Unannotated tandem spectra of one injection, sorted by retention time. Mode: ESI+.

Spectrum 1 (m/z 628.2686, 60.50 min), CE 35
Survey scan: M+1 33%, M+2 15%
mz;Abundance
481.221;100.0
499.371;19.2
421.381;17.7
553.363;12.5
498.753;7.2
274.153;4.9
568.303;3.7
610.485;3.6
463.254;3.5
403.313;3.4
609.400;2.8
396.249;2.5
420.660;2.0

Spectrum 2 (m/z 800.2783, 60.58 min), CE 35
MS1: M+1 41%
mz;Abundance
671.218;100.0
596.173;50.3
653.396;49.7
578.256;17.7
725.447;8.8
782.388;8.6
568.300;7.5
652.606;7.4
579.365;6.1
550.325;5.8
509.380;4.8
654.391;4.4
455.249;3.9
527.350;3.9

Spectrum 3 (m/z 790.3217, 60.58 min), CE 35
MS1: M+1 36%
mz;Abundance
758.361;100.0
661.397;81.0
715.356;73.0
629.382;65.7
611.237;62.2
643.482;43.2
625.343;28.8
660.790;26.1
579.306;23.6
433.327;22.2
772.405;20.5
683.394;16.2
740.364;14.5
593.393;14.0

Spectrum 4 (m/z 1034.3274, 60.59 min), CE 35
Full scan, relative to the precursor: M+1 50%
mz;Abundance
1016.571;100.0
740.293;40.1
611.306;38.1
887.393;35.6
1015.628;29.4
905.379;28.4
542.197;12.0
536.209;11.8
722.360;11.2
812.383;9.3
406.262;9.1
959.325;8.8
941.382;8.1
972.520;7.9

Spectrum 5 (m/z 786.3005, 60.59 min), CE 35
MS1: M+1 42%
mz;Abundance
657.387;100.0
527.364;37.7
768.400;19.7
379.135;19.6
508.262;15.6
656.694;14.0
279.104;9.1
361.141;8.7
304.076;8.1
513.402;8.1
582.232;7.2
639.391;6.2
711.375;5.6
274.051;3.8

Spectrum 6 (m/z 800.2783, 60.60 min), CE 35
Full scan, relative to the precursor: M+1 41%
mz;Abundance
671.276;100.0
596.226;48.6
653.342;45.7
672.304;19.8
578.311;15.0
654.347;13.8
725.339;12.7
597.289;10.7
782.412;7.9
579.292;7.5
568.404;6.5
509.307;4.9
527.268;4.4
550.339;4.2

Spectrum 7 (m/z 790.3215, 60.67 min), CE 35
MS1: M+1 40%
mz;Abundance
758.354;100.0
661.358;92.3
611.237;69.4
715.389;67.9
629.424;56.0
643.308;39.0
433.234;24.2
625.370;22.2
579.260;20.6
772.264;20.4
593.364;13.0
683.438;10.9
628.720;10.3
740.432;9.6

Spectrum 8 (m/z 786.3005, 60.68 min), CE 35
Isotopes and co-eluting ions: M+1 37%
mz;Abundance
657.475;100.0
527.305;39.1
768.471;20.2
508.217;16.5
379.189;15.9
656.694;15.0
639.377;8.4
513.350;6.3
361.184;6.1
304.107;5.9
274.140;5.7
279.154;5.3
582.326;4.9
711.465;4.7

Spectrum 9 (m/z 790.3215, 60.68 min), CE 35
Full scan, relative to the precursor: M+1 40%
mz;Abundance
661.284;100.0
758.393;95.4
629.284;65.1
715.440;59.3
611.292;51.4
643.355;42.0
625.373;24.9
433.265;23.6
772.448;19.0
662.384;17.8
759.408;17.2
579.351;15.9
716.478;14.2
740.352;12.2

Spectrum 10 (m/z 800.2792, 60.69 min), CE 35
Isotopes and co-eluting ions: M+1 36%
mz;Abundance
671.287;100.0
596.288;50.0
653.327;25.4
672.318;21.8
578.314;10.8
725.292;10.6
597.341;8.9
654.343;8.5
579.362;8.0
509.228;7.0
782.407;7.0
568.367;4.5
636.338;3.0
328.132;3.0

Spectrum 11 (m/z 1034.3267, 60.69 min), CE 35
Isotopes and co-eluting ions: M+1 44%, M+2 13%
mz;Abundance
1016.486;100.0
887.384;41.1
740.295;39.5
611.258;34.7
905.372;24.3
1015.280;19.1
722.385;11.5
542.348;11.4
536.403;11.1
886.491;9.8
941.448;9.2
406.139;8.5
739.557;8.5
869.443;7.7

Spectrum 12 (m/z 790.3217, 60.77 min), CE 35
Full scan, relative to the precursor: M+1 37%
mz;Abundance
758.275;100.0
661.318;85.5
629.246;68.8
715.425;66.9
611.240;60.9
643.366;33.3
625.352;28.7
433.260;26.8
579.239;20.6
772.410;15.0
740.312;13.6
593.316;12.7
660.696;12.2
431.327;10.4

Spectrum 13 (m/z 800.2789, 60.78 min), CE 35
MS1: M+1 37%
mz;Abundance
673.333;100.0
672.477;58.4
598.265;29.2
655.378;26.4
597.268;17.5
784.381;17.5
671.525;11.7
654.403;11.2
727.338;10.0
493.371;9.4
580.259;7.0
726.170;6.6
596.394;5.5
783.406;5.0

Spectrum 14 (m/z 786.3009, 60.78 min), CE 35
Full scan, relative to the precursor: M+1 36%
mz;Abundance
657.493;100.0
527.406;37.8
768.452;19.9
639.225;12.7
656.660;12.0
379.134;11.8
508.297;10.7
582.411;8.3
513.421;6.9
711.437;5.5
274.235;4.9
361.239;4.7
279.347;3.9
304.157;3.7

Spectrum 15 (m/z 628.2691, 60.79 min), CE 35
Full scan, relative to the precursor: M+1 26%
mz;Abundance
481.302;100.0
553.382;12.7
499.300;10.0

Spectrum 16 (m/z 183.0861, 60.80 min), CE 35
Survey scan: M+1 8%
mz;Abundance
164.969;100.0
147.046;62.1
128.999;11.2
68.940;4.0
141.926;2.7
99.041;2.7
111.032;2.5

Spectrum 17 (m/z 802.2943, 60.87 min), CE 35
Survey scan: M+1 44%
mz;Abundance
673.232;100.0
598.297;20.1
655.418;15.5
727.427;9.7
784.444;7.5
493.364;6.4
580.376;5.2
597.503;4.9
581.293;4.3
654.537;3.6
671.536;3.5
783.732;2.3
570.511;2.3
439.186;2.1

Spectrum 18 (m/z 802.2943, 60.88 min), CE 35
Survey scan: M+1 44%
mz;Abundance
673.348;100.0
598.302;21.2
674.290;19.4
655.337;16.3
784.408;9.4
727.292;9.2
493.326;7.6
581.315;4.4
656.377;4.3
599.312;4.3
580.356;4.1
570.321;3.0
439.181;2.8
728.391;2.4

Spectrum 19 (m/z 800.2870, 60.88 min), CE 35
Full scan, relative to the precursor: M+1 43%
mz;Abundance
671.368;100.0
596.279;30.6
653.321;25.5
725.303;11.2
578.254;8.3
782.443;8.0
568.371;4.8
579.325;4.1
595.002;2.6
491.225;2.4
550.402;2.3

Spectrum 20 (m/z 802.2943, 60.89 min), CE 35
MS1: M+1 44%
mz;Abundance
674.394;100.0
786.421;28.5
675.293;26.3
673.569;26.0
599.306;22.8
656.374;19.3
785.407;13.5
657.388;12.4
728.402;9.8
598.317;8.3
494.350;6.6
582.304;5.4
600.264;5.3
581.324;4.5

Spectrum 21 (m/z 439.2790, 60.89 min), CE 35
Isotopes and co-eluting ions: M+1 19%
mz;Abundance
421.334;100.0
275.236;49.3
422.369;20.5
404.264;6.6
292.237;2.4

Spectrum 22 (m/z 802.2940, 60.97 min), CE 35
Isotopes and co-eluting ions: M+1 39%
mz;Abundance
673.380;100.0
598.375;22.6
655.414;19.3
672.592;17.3
784.287;12.1
727.371;10.9
597.772;8.8
493.423;7.3
580.214;6.2
581.423;4.8
570.368;4.0
654.573;3.9
671.604;3.2
364.123;3.0

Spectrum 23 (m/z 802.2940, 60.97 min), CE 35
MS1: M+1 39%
mz;Abundance
673.358;100.0
598.316;21.5
674.340;21.2
655.419;17.0
784.410;11.0
727.332;10.3
493.348;7.7
580.313;4.9
581.316;4.9
599.366;4.6
656.441;4.4
570.304;3.3
785.460;2.9
439.179;2.7

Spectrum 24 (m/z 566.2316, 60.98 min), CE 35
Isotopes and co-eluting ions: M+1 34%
mz;Abundance
548.218;100.0
437.253;25.0
419.291;18.2
491.385;16.6
271.149;6.1
445.241;4.4
257.157;2.8
272.213;2.4
433.103;2.3
293.185;2.0

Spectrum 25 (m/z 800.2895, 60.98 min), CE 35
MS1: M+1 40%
mz;Abundance
671.469;100.0
596.337;33.4
653.372;28.2
725.164;15.2
670.714;13.4
782.370;9.2
578.354;7.4
568.339;4.0
491.259;3.9
595.279;3.7
579.411;3.5
493.290;3.3
652.184;2.5
437.255;2.4

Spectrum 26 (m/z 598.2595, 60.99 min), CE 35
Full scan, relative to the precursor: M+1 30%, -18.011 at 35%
mz;Abundance
566.241;100.0
451.317;49.4
580.481;15.2
469.222;11.7
579.534;6.9
523.426;6.8
437.275;6.6
327.209;4.5
419.224;4.4
548.462;4.3
491.247;4.0
433.246;3.4
406.229;3.0
554.452;2.9

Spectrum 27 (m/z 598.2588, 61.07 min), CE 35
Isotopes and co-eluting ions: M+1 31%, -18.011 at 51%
mz;Abundance
566.343;100.0
580.370;77.5
451.263;53.2
433.432;18.3
406.125;17.5
579.447;17.5
475.420;15.6
469.165;15.5
437.362;11.4
318.293;7.1
275.179;5.5
523.379;5.1
562.387;4.9
304.235;4.9

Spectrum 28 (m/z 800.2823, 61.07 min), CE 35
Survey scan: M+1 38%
mz;Abundance
671.479;100.0
653.369;43.7
596.400;35.4
670.848;29.9
782.362;21.5
725.331;12.9
595.748;8.9
578.319;7.3
568.321;5.7
652.573;4.6
491.383;4.4
293.180;4.3
503.244;4.3
527.310;3.9

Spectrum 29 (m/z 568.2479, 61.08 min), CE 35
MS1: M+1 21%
mz;Abundance
550.270;100.0
549.303;44.5
421.314;21.5
438.307;20.0
439.402;11.8
403.428;10.4
475.185;8.7
420.470;7.1
492.365;6.5
406.292;6.0
493.268;5.8
388.382;5.7
318.269;4.7
274.153;3.4

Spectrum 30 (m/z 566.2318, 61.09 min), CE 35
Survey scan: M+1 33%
mz;Abundance
548.302;100.0
437.218;58.7
491.305;28.7
419.304;22.0
547.686;14.2
271.088;8.6
272.087;7.9
257.166;7.0
445.132;5.4
386.217;5.2
433.151;4.4
434.204;4.3
473.135;2.6
549.452;2.6

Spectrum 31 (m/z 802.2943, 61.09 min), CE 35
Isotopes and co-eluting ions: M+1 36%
mz;Abundance
673.311;100.0
674.421;29.0
655.333;22.8
598.229;20.1
784.407;15.2
727.264;10.3
493.358;7.7
599.307;6.7
656.397;6.0
580.284;5.2
581.268;5.0
785.410;4.3
728.435;3.8
439.169;3.1

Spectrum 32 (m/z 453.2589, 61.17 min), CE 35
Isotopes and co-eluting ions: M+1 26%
mz;Abundance
435.337;100.0
404.441;19.9
436.212;8.3
403.810;6.7
275.155;2.9

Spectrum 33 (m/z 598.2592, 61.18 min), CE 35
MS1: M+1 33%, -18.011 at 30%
mz;Abundance
580.369;100.0
451.382;67.8
566.218;49.2
433.242;31.8
469.311;19.8
475.251;18.0
579.463;14.7
406.490;13.0
318.212;12.4
405.883;8.0
493.158;7.3
235.086;6.2
211.108;5.7
523.403;5.0

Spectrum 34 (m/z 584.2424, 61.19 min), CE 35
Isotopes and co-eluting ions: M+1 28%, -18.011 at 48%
mz;Abundance
566.330;100.0
437.261;49.2
455.228;28.1
274.118;26.1
311.172;15.2
381.341;15.0
565.544;14.6
293.170;12.8
510.377;12.6
509.306;10.2
326.146;7.4
419.226;6.4
340.307;6.1
308.193;6.0

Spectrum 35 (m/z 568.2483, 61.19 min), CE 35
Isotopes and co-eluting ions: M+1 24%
mz;Abundance
550.309;100.0
421.299;35.0
549.495;27.6
439.346;24.9
438.257;17.8
403.278;16.4
475.413;9.6
493.317;9.4
406.353;8.7
318.067;7.8
492.489;6.8
388.388;6.8
275.211;6.2
420.259;5.6

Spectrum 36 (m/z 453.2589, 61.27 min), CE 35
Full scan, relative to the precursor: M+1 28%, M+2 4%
mz;Abundance
435.312;100.0
404.285;28.9
436.211;8.7
275.339;2.5

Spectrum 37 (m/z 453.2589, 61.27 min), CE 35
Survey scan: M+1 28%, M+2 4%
mz;Abundance
435.326;100.0
436.317;68.5
404.199;28.3
405.237;14.4
437.281;4.0
159.083;2.6
275.171;2.5

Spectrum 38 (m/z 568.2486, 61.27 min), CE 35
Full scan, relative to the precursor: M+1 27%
mz;Abundance
550.216;100.0
421.232;44.5
439.290;31.3
403.276;16.3
493.317;12.5
475.323;9.0
438.448;8.6
318.225;6.9
406.372;6.3
295.260;4.3
275.216;4.2
277.117;4.2
181.008;3.7
492.311;3.5

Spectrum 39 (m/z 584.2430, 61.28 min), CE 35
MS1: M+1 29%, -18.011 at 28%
mz;Abundance
566.347;100.0
437.278;59.6
455.296;29.3
274.081;20.8
381.269;15.9
565.462;15.3
311.321;15.1
293.210;12.8
510.341;12.3
509.339;12.2
491.278;8.6
308.103;8.0
548.390;7.9
454.311;7.9

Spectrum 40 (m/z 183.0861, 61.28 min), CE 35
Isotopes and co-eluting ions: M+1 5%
mz;Abundance
165.000;100.0
146.977;60.1
128.936;11.9
68.928;4.1
111.020;3.7
141.991;3.2
99.027;2.8

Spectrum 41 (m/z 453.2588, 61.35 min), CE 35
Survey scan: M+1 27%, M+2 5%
mz;Abundance
435.336;100.0
404.226;26.6
436.193;7.9
275.289;2.4

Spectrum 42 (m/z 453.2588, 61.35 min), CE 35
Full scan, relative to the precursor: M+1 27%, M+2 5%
mz;Abundance
435.316;100.0
436.284;54.9
404.248;23.0
405.270;9.5
437.171;3.3
275.162;2.8

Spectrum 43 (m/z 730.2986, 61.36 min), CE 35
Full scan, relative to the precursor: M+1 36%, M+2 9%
mz;Abundance
582.380;100.0
600.355;91.7
712.337;62.1
583.387;36.4
601.415;24.7
646.295;17.0
711.551;14.9
274.058;13.0
694.404;10.8
676.294;7.5
421.410;6.7
238.087;4.8
439.173;4.3
403.271;3.1

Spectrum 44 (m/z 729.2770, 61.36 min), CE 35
mz;Abundance
582.314;100.0
600.355;78.5
710.300;9.1
711.369;8.4
599.486;8.3
583.309;5.1

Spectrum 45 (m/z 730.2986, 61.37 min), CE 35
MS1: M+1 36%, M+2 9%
mz;Abundance
712.316;100.0
583.412;41.8
601.330;41.3
274.054;25.7
646.256;23.1
694.297;17.0
582.462;11.3
421.288;10.9
713.299;10.8
676.362;10.4
439.058;10.4
238.119;9.1
600.321;8.2
584.498;7.2

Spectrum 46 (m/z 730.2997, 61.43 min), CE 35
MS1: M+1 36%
mz;Abundance
712.374;100.0
582.345;53.9
600.304;46.8
646.283;28.2
274.035;27.1
711.671;23.2
583.454;22.0
601.397;17.9
694.305;17.8
421.215;11.7
676.507;10.0
238.077;9.4
439.087;7.6
403.253;3.6

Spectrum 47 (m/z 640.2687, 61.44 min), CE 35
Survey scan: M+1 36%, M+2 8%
mz;Abundance
622.312;100.0
475.305;65.3
493.296;52.8
406.330;16.5
217.073;15.1
253.080;13.8
346.249;9.6
318.320;9.2
218.119;7.4
235.057;7.2
289.019;4.7
511.254;4.5
578.458;4.5
275.227;3.8

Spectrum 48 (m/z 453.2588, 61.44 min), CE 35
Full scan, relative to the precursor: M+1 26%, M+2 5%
mz;Abundance
435.326;100.0
436.269;51.8
404.305;21.2
405.293;8.2
437.268;3.4
275.231;2.4
403.426;2.3

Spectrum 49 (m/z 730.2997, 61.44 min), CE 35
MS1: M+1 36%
mz;Abundance
712.280;100.0
274.052;27.7
646.324;24.5
583.440;16.9
694.312;16.8
601.409;15.7
421.264;12.4
676.340;10.1
238.166;8.7
439.135;8.6
403.273;4.9
713.393;4.7
256.042;4.6
582.487;4.0

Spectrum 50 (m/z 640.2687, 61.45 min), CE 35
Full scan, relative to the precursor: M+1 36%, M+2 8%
mz;Abundance
622.356;100.0
475.320;62.4
493.276;47.5
623.348;25.1
406.240;17.7
217.042;17.3
253.118;13.9
476.328;13.6
494.413;10.2
346.118;8.7
318.246;7.7
235.061;6.7
275.224;5.5
218.111;5.5

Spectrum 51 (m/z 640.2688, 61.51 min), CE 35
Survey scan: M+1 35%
mz;Abundance
622.361;100.0
475.299;58.6
493.280;52.3
406.270;20.4
217.044;19.7
253.151;10.4
318.313;9.0
235.084;6.1
346.110;5.8
578.399;5.5
289.096;5.5
218.012;5.5
604.242;4.4
511.138;3.9

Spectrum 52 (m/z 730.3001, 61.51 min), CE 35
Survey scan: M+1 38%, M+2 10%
mz;Abundance
712.231;100.0
646.325;21.9
274.060;20.5
582.349;16.9
694.167;16.1
600.339;14.8
676.436;9.8
421.335;9.6
583.365;8.9
238.048;8.1
601.409;6.9
439.134;6.4
255.998;5.0
403.213;4.7

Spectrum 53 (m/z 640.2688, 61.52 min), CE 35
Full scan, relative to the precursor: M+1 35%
mz;Abundance
622.352;100.0
475.301;57.7
493.302;44.9
623.417;24.5
217.069;17.8
406.221;17.8
476.348;14.9
253.083;13.7
494.387;11.6
346.087;9.1
318.159;8.2
218.113;6.7
289.175;6.1
275.182;4.4

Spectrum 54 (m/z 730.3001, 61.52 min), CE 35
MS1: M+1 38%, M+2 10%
mz;Abundance
712.244;100.0
274.076;24.7
646.324;22.2
694.263;15.5
421.262;10.8
676.313;10.7
439.077;9.3
583.343;8.9
238.080;8.1
601.375;7.7
713.248;4.8
256.171;4.7
403.294;4.6
275.261;2.6

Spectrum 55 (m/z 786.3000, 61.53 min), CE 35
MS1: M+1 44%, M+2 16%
mz;Abundance
379.142;100.0
508.214;81.3
490.214;67.9
657.210;59.6
768.507;31.4
279.208;19.3
361.135;13.6
274.224;13.1
362.288;5.9
767.345;5.3
639.418;4.8
742.317;4.2
491.168;3.6
445.293;3.5

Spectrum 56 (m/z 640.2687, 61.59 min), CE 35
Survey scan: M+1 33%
mz;Abundance
622.290;100.0
475.334;64.9
493.210;59.9
217.040;16.2
406.320;16.1
253.154;12.1
318.252;8.5
346.143;7.4
218.092;5.6
289.189;5.5
604.410;5.2
578.351;4.9
277.186;4.4
275.151;4.2

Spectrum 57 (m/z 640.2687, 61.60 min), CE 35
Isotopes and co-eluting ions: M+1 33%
mz;Abundance
622.350;100.0
475.321;56.1
493.285;47.2
623.439;25.1
217.006;20.0
406.256;15.2
253.068;14.5
476.305;13.7
494.393;10.9
318.207;9.8
346.111;9.1
218.088;6.8
289.094;5.4
578.464;4.9

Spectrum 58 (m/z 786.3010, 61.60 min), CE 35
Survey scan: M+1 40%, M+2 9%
mz;Abundance
379.154;100.0
508.290;85.6
490.230;75.3
657.322;64.5
768.433;33.0
279.286;21.9
274.141;20.4
361.115;13.6
362.127;6.4
767.579;5.1
491.277;4.2
711.408;3.2
445.153;3.2
423.453;3.0

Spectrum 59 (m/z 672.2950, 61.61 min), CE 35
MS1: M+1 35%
mz;Abundance
654.417;100.0
421.226;56.7
403.284;46.8
234.128;43.2
216.026;41.1
378.232;27.8
275.181;26.0
653.767;25.1
277.269;22.3
318.189;13.2
241.166;10.7
332.146;10.6
375.363;8.1
217.041;5.7

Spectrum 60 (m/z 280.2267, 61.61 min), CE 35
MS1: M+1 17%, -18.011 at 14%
mz;Abundance
197.138;100.0
83.928;54.9
179.108;18.7
262.211;13.5
109.107;7.2
123.103;6.7
94.970;6.5
97.058;3.9
100.066;2.2
126.062;2.1

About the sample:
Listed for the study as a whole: Petroselinum crispum, blank sample
Mass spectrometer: LTQ-FT (Thermo Fisher Scientific)
Sample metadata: treatment: cultivation shelf grown, 34S labeled; tissue: root; organism: Petroselinum crispum
Study: LC-MS analysis of parsley
Repository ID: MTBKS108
